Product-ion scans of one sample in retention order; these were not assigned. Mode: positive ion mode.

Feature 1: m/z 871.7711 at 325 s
175.0965 6
203.0877 9
260.1078 14
345.1940 23
373.1902 34
374.1867 8
504.2311 14
774.4103 7
804.7397 10
871.7692 100

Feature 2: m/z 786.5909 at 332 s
173.1139 11
184.0746 100
203.0525 12
339.2958 14
417.1544 12
572.7432 11
601.5069 13
603.5337 47
605.5444 99
633.3649 11

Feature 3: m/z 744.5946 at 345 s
86.1121 9
136.0757 9
149.0288 9
184.0733 100
200.1046 13
321.2709 12
531.4379 11
545.2454 9
605.5383 18
632.2480 9

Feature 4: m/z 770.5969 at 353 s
184.0734 100
353.1955 8
437.1956 17
438.1933 14
462.2684 7
470.8706 8
609.6823 8
627.5248 9
654.8512 7
709.4946 9

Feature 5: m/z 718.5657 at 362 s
102.0563 8
104.1105 8
127.0851 8
136.0723 8
184.0733 100
312.1909 8
339.2938 10
437.1943 48
438.2032 10
577.5199 8

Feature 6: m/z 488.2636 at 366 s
107.0875 14
119.0870 100
129.0539 15
135.0851 20
195.9810 8
197.0750 8
197.1169 8
200.8894 8
307.0468 8
383.1760 8

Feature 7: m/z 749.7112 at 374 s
184.0741 100
361.2679 33
385.2793 9
392.2883 15
437.1854 11
605.5497 25
606.5916 11
611.5363 11
746.6028 43
747.6079 19

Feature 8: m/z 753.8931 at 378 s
187.1460 14
215.1380 13
337.1002 14
361.2730 100
362.2743 38
363.2824 18
389.3062 13
392.2932 13
611.5420 18
613.5419 14

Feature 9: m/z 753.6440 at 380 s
283.1190 12
337.1009 14
361.2735 100
362.2725 36
392.2989 13
437.1906 19
609.5120 15
611.5336 15
613.5577 23
750.5344 13

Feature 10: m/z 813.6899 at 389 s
184.0736 100
185.0740 14
204.0866 5
207.9969 19
339.2959 5
341.3049 5
366.1394 5
605.5457 8
627.5385 6
628.5359 7

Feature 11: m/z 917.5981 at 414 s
104.1087 67
339.2894 44
438.2938 44
480.3033 78
480.3380 60
482.3527 100
483.3640 66
544.3383 48
655.5522 26
797.5276 24

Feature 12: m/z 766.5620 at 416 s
125.0023 5
184.0730 100
185.0771 13
625.5195 7
627.5276 16
628.5402 10
629.5372 5
707.4942 4
762.5881 8
763.5922 7

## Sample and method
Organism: Homo sapiens
Acquired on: maXis
Study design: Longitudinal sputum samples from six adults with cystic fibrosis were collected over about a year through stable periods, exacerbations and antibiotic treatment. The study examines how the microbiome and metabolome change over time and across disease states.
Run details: material: sputum; method: Bruker maXis Impact II, C18 reversed-phase LC-MS/MS; clinical group: cystic fibrosis; extract: ethyl acetate and methanol
Title: Longitudinal CF Sputum Samples
MassIVE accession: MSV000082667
